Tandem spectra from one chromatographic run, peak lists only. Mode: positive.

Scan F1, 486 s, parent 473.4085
strong (>30%): 115.111 117.090 173.154 175.134 233.174 291.214
medium (5-30%): 115.074 174.153 231.196 234.177 262.189 309.221 350.263 367.266 368.261 407.292 465.342 471.313

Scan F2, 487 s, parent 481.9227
strong (>30%): 115.111 117.090 173.153 231.195 233.177 269.719
medium (5-30%): 175.131 214.155 232.193 243.175 272.193 289.237 299.240 301.719 369.259 405.322 424.332 464.370

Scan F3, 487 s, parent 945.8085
strong (>30%): 115.111 173.153 231.195 289.236
medium (5-30%): 117.091 174.157 232.197 233.173 249.203 291.214 292.220 307.244 347.281 348.284 349.256 367.270 407.282 697.508

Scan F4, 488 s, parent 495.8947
strong (>30%): 484.348 484.851 485.348 492.864 493.362
medium (5-30%): 115.111 173.153 185.129 214.155 231.194 243.175 272.198 301.724 330.241 331.235 388.779 449.381 493.868

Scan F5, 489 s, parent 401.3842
strong (>30%): 107.086 136.084 157.104 164.170 207.026 215.145 224.156 232.813 273.230 291.269 292.281 317.059 317.180 345.281 365.326 383.322 399.078 399.302

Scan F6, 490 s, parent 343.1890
strong (>30%): 163.075
medium (5-30%): 105.033 122.980 164.077 185.128 239.157 247.171 332.215

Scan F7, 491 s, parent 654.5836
strong (>30%): 311.295 337.104 338.105
medium (5-30%): 133.063 165.014 221.142 312.297 339.109 367.937 637.489 638.487 651.457
weak (<5%): 133.088 134.088 173.155 177.112 609.105 641.498

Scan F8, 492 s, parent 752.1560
strong (>30%): 115.112 117.092 173.153 231.200 749.478 750.481
medium (5-30%): 210.142 235.238 337.105 365.140 481.401 684.687 709.573 719.341 725.470 738.652 743.048 749.368

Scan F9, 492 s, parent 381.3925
strong (>30%): 105.071 109.097 119.084 133.101 145.101 159.117 165.165 287.272
medium (5-30%): 111.122 131.084 141.109 147.123 155.090 157.095 173.137 186.138 297.258 352.236

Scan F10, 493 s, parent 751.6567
strong (>30%): 115.110 157.127 173.157 231.196 337.105 365.134 737.644 743.044 743.555 749.481 749.573
medium (5-30%): 99.080 117.094 210.119 311.212 369.254 386.353 563.379

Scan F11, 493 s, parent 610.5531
strong (>30%): 311.293 312.299 593.461
medium (5-30%): 92.057 116.079 178.116 199.186 206.146 243.174 247.230 267.115 267.154 279.227 306.737 313.304 365.134 367.132 594.466

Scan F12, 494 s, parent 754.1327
strong (>30%): 751.574 752.076 752.576
medium (5-30%): 99.042 115.111 117.093 158.130 173.155 191.132 231.194 298.722 365.135 383.299 385.807 723.030 743.566 750.494 752.463

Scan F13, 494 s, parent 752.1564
strong (>30%): 117.091 118.097 123.079 173.154 213.147 233.176 243.177 247.897 291.220 309.165 338.113 425.378 448.318 505.353 737.514 743.566 749.483 750.478

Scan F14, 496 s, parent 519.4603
strong (>30%): 510.892 511.392 511.895 513.370
medium (5-30%): 115.112 117.092 173.152 214.156 231.194 233.175 243.176 269.718 272.702 311.295 327.760 512.398 513.873 514.376

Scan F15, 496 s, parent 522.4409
strong (>30%): 173.154 510.893 511.393 511.895 513.368 513.870 519.403 519.902
medium (5-30%): 115.112 117.090 175.133 214.155 243.175 298.739 301.216 311.300 514.367 520.404

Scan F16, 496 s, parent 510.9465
strong (>30%): 115.111 117.091 173.154 185.134 214.152 231.194 233.175 243.174 269.718 298.742
medium (5-30%): 175.132 241.204 273.167 289.237 291.212 347.280 369.271 463.357

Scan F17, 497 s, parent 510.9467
strong (>30%): 115.111 117.090 173.153 214.153 231.196 233.173 241.198 269.718
medium (5-30%): 175.132 203.163 232.200 243.176 251.188 272.199 289.234 298.743 327.760 347.281

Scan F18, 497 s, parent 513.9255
strong (>30%): 115.111 117.091 173.153 214.155 231.192 243.176 510.891 511.394
medium (5-30%): 116.114 174.158 175.132 233.176 269.716 289.235 290.243 301.219 371.244 511.897

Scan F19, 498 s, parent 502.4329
strong (>30%): 115.111 117.090 173.153 175.133 231.194 233.174 291.217 349.259
medium (5-30%): 115.075 174.156 203.159 231.163 234.182 407.301 425.308 467.369 483.349 500.400

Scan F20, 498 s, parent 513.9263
strong (>30%): 115.113 117.090 173.154 214.154 231.196 233.174 272.198 289.236 510.893 511.395
medium (5-30%): 174.157 175.132 243.175 269.716 298.741 301.219 327.762 512.393

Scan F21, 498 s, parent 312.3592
strong (>30%): 149.059
medium (5-30%): 105.035 109.102 123.112 139.980 175.033 191.097 207.095 219.207 231.938 261.151 297.181 310.140

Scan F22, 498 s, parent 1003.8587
strong (>30%): 115.112 173.153 231.195 289.237
medium (5-30%): 117.091 159.140 174.157 175.136 232.201 233.176 290.239 291.212 347.277 349.251 365.301 405.317 407.301 465.355

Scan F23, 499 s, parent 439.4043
strong (>30%): 95.084 105.068 109.104 116.084 117.073 121.102 123.112 125.132 143.088 149.095 149.129 167.125 171.122 199.026 203.145 239.155 257.182 395.266

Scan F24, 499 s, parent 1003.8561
strong (>30%): 115.112 173.153 231.194
medium (5-30%): 117.091 159.137 174.157 175.133 189.148 232.201 233.178 289.236 290.241 291.213 307.244 347.278 425.306 539.425 579.456

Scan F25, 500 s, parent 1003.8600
strong (>30%): 115.112 173.154 231.195
medium (5-30%): 115.075 117.091 174.156 175.132 232.196 233.174 249.203 289.236 291.217 347.280 365.288 405.317 407.301 463.357 465.345

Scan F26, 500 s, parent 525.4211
strong (>30%): 513.872 521.880 522.384 522.884
medium (5-30%): 115.110 173.153 174.159 185.133 214.154 215.155 243.178 272.194 272.696 513.367 514.374 514.869 523.390 523.888

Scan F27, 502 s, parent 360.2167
strong (>30%): 105.033 163.075
medium (5-30%): 164.078
weak (<5%): 106.035 147.075 162.896 163.123 165.070 190.973 340.228

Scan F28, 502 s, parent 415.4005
strong (>30%): 97.099 105.033 107.055 107.965 116.060 119.085 121.067 121.924 137.097 154.010 177.094 203.174 233.995 239.169 353.865 396.417 397.344 413.278

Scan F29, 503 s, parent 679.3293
strong (>30%): 337.105 365.136
medium (5-30%): 338.106 366.139
weak (<5%): 339.108 675.494

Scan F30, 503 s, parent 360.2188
strong (>30%): 105.034 163.076
medium (5-30%): 106.036 164.079
weak (<5%): 107.036 149.057 158.967 163.043 165.079 176.969 233.913 239.169 292.963 305.217 317.038 330.301 337.903

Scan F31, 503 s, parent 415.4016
strong (>30%): 105.045 109.097 111.117 125.135 146.067 161.094 163.112 175.125 182.199 229.166 231.187 251.119 257.083 271.152 303.171 353.315 396.417 397.346

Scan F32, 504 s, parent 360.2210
strong (>30%): 105.033 163.075
medium (5-30%): 106.038 164.077
weak (<5%): 105.118 165.086 323.174 335.000 343.168

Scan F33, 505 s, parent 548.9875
strong (>30%): 337.097 539.913 540.414 542.387
medium (5-30%): 115.108 173.149 231.198 269.717 278.224 282.284 295.224 300.287 338.105 538.621 539.496 542.890 547.363 547.424

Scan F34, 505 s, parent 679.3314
strong (>30%): 337.102 365.136
medium (5-30%): 338.106 366.140
weak (<5%): 109.101 115.107 153.089 259.153 297.174 307.256 315.214 320.762 339.106 366.725 367.137 613.462 676.336 677.452

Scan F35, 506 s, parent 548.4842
strong (>30%): 173.151 337.103 539.914 540.415 540.922 542.389
medium (5-30%): 194.123 241.198 263.168 266.275 269.719 272.196 295.227 299.238 359.761 366.139 542.896 545.375

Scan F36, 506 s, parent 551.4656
strong (>30%): 173.152 540.415 542.893 548.429 548.930
medium (5-30%): 115.112 117.091 231.194 232.200 233.171 272.194 347.282 539.907 540.920 541.406 542.385 543.399 549.433

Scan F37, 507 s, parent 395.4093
strong (>30%): 133.100 145.101 147.117 159.117 161.131 173.132 199.148 201.167 227.180 241.194 247.242 275.272
medium (5-30%): 105.068 125.133 187.148 213.163 255.213 289.291

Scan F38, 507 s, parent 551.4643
strong (>30%): 173.153 539.910 540.415 542.392 542.890 548.429 548.925 549.429
medium (5-30%): 115.114 214.156 231.196 243.173 308.248 347.281 540.915 541.413 543.396 543.893

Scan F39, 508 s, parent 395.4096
strong (>30%): 105.069 131.084 133.101 145.101 147.117 159.116 173.132
medium (5-30%): 107.086 119.085 123.115 201.163 213.164 241.195 247.240 255.210 261.256 275.271 393.297

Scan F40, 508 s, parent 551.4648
strong (>30%): 173.153 539.913 540.414 540.918 542.388 542.891 548.424 548.927 549.428
medium (5-30%): 115.112 117.091 233.173 243.173 269.719 272.198 298.738 543.395 549.934

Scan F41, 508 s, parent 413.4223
strong (>30%): 395.367
medium (5-30%): 91.054 117.071 119.086 121.102 135.118 137.133 144.091 145.103 149.132 159.117 173.134 247.240 297.250 355.345 396.369 397.373 411.362

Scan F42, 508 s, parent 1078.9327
strong (>30%): 115.120 117.092 173.153 200.865 231.198 275.228 291.224 307.241 1061.808 1075.740
medium (5-30%): 175.134 201.161 255.136 333.172 355.253 379.198 413.282 1062.786

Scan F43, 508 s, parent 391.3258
strong (>30%): 149.023 167.034
medium (5-30%): 105.126 109.102 113.136 117.067 121.028 131.087 133.101 145.100 150.027 159.117 177.159 261.259 289.292 327.308 347.320 377.320

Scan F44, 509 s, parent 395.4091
strong (>30%): 133.100 145.101 147.116 157.098 159.116 227.180 275.275
medium (5-30%): 95.085 143.083 173.130 187.150 189.161 195.120 215.182 241.197 255.207 289.284 299.269

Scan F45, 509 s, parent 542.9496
strong (>30%): 115.112 117.090 173.153 214.154 231.193 243.175 539.915 540.415
medium (5-30%): 233.174 269.720 270.225 272.198 289.237 298.738 301.217 327.764 405.323 540.914

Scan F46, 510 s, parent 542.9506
strong (>30%): 115.111 173.153 231.196 539.912 540.412
medium (5-30%): 117.091 174.159 175.132 214.156 232.198 233.175 243.176 269.718 272.196 298.739 301.219 327.757 540.916

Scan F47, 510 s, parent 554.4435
strong (>30%): 550.904 551.405 551.907
medium (5-30%): 115.111 173.153 214.155 231.195 243.177 272.198 301.217 542.391 542.892 543.394 543.899 552.409
weak (<5%): 117.091 174.157 552.910

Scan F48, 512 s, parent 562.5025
strong (>30%): 173.151 199.134 249.048 251.163 269.281 307.186 337.104 338.116 356.930 365.143 516.837 551.371 553.922 554.427 558.889 559.881 560.350 560.863

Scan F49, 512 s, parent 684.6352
strong (>30%): 115.077 133.083 177.110 207.132 239.006 338.113 339.109 365.138 366.143 367.140 415.241 499.328 554.386 570.915 664.829 667.535 668.539 669.542

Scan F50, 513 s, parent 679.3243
strong (>30%): 337.104 365.136
medium (5-30%): 338.107 366.139
weak (<5%): 101.057 105.037 125.139 189.125 265.973 283.261 306.270 311.154 339.113 357.280 367.145 411.252 619.893 676.548

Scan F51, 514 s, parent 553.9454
strong (>30%): 550.904 551.406 551.908
medium (5-30%): 115.111 173.153 214.154 243.177 542.391 542.893 543.392 552.406
weak (<5%): 174.156 231.195 272.197 301.217 301.718 330.239 543.895

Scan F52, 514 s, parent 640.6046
strong (>30%): 365.139 623.509 624.515
medium (5-30%): 129.989 177.110 270.225 297.202 325.194 333.245 366.132 368.120 371.221 437.819 447.418 463.280 469.377 535.461 625.509

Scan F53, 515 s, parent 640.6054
strong (>30%): 177.114 337.104 623.509 624.519
medium (5-30%): 129.086 133.086 175.139 221.136 298.735 304.228 327.204 337.275 341.353 365.137 426.371 429.395 465.349 638.651

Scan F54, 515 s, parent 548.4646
strong (>30%): 173.154 539.913 540.412
medium (5-30%): 115.112 117.091 175.131 231.195 233.177 243.173 269.721 289.237 298.741 369.258 540.921 541.424 542.392 542.894 543.393

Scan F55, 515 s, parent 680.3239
strong (>30%): 337.104 365.136
medium (5-30%): 338.105 366.139 367.141
weak (<5%): 264.261 339.107 353.113 368.147 677.463 677.534

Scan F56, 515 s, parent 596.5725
strong (>30%): 579.483
medium (5-30%): 133.086 135.103 141.116 153.091 153.165 221.138 269.242 297.126 309.184 327.198 385.371 421.353 535.443 553.864 579.637 580.482 593.513

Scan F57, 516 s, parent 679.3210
strong (>30%): 337.106 365.136
medium (5-30%): 338.108 366.137
weak (<5%): 339.112 367.140 676.622

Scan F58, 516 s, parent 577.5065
strong (>30%): 337.102 365.134 568.929 569.436 569.940 571.423
medium (5-30%): 115.110 149.139 174.161 233.078 261.111 303.199 338.113 366.139 421.071 570.447 571.917 575.415

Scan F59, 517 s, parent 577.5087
strong (>30%): 173.154 337.104 365.132 366.137 568.932 569.436 569.935 571.411 571.912 575.429
medium (5-30%): 108.090 175.129 233.174 261.111 269.717 327.756 338.103 555.042

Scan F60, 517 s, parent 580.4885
strong (>30%): 173.153 568.930 569.435 577.444 577.947 578.450
medium (5-30%): 115.112 174.158 187.127 231.194 241.208 267.119 298.738 337.113 569.944 570.445 571.410 571.911

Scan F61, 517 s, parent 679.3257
strong (>30%): 337.105 365.135
medium (5-30%): 338.108 366.139
weak (<5%): 227.205 233.181 339.118 367.139 600.485 677.622

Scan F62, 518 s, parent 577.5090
strong (>30%): 117.091 173.151 337.105 568.936 569.432 569.943
medium (5-30%): 115.111 175.133 231.195 261.110 267.151 270.222 301.223 338.109 485.339 571.411 571.913 572.419

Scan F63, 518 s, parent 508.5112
strong (>30%): 491.431 492.434
medium (5-30%): 133.083 135.100 155.177 177.110 207.109 221.137 239.150 313.885 385.359 477.857 489.324 493.436
weak (<5%): 107.966 134.090 169.190 178.116

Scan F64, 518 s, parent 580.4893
strong (>30%): 568.932 569.438 577.446 577.949 578.451
medium (5-30%): 115.112 173.153 214.152 231.192 233.173 241.196 269.721 569.937 570.433 571.411 571.915 572.414 578.945

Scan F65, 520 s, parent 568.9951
strong (>30%): 115.111 117.090 173.155 175.132 231.192 233.175 269.723 272.194 289.236 327.759 347.275
medium (5-30%): 115.076 174.159 243.177 272.696 298.739 301.217 463.363

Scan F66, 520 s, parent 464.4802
strong (>30%): 447.404
medium (5-30%): 107.069 117.088 133.087 134.111 177.109 178.119 181.202 195.122 195.147 196.128 313.300 337.099 341.345 343.344 447.485 448.406 449.405

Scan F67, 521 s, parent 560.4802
strong (>30%): 115.112 117.091 173.153 175.133 233.175 291.217
medium (5-30%): 115.075 231.195 232.182 234.178 261.204 262.196 349.258 407.301 425.314 465.343 483.352 523.381

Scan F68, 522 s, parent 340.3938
strong (>30%): 105.035 163.076 338.108
medium (5-30%): 145.031 164.081 321.318 324.158 338.344

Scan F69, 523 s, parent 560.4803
strong (>30%): 115.112 117.092 173.154 175.131 233.174 291.216
medium (5-30%): 159.139 174.154 176.138 231.198 232.195 234.177 261.208 289.234 349.259 367.275 407.299 465.339

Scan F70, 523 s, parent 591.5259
strong (>30%): 173.156 231.192 405.331 582.948 583.447 587.910 588.414 588.913 589.415
medium (5-30%): 115.112 174.153 249.209 262.219 289.238 299.241 367.142 579.896 583.962

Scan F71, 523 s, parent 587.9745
strong (>30%): 115.112 173.153 280.181 337.109 568.453 568.939 569.420 579.395 579.907 580.396 582.954 583.458 584.416 584.906
medium (5-30%): 247.046 283.273 313.238 423.184

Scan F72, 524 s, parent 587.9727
strong (>30%): 115.108 173.119 173.155 231.195 277.212 280.186 291.210 295.226 309.202 338.225 579.393 579.895 582.949 583.972 584.409 586.431
medium (5-30%): 158.093 221.127

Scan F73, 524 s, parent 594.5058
strong (>30%): 591.458 591.962 592.468
medium (5-30%): 115.112 173.153 229.202 337.110 365.138 366.135 568.937 569.441 582.956 583.958 590.898 591.351 591.390 591.889 592.964

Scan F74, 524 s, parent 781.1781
strong (>30%): 115.111 157.127 173.153 175.137 233.174 268.013 283.257 337.110 349.273 365.137 366.139 778.265 778.622 778.675 779.677
medium (5-30%): 365.200 438.330 465.362

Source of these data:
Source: Homo sapiens
Instrument: maXis
Material: skin swab
Project: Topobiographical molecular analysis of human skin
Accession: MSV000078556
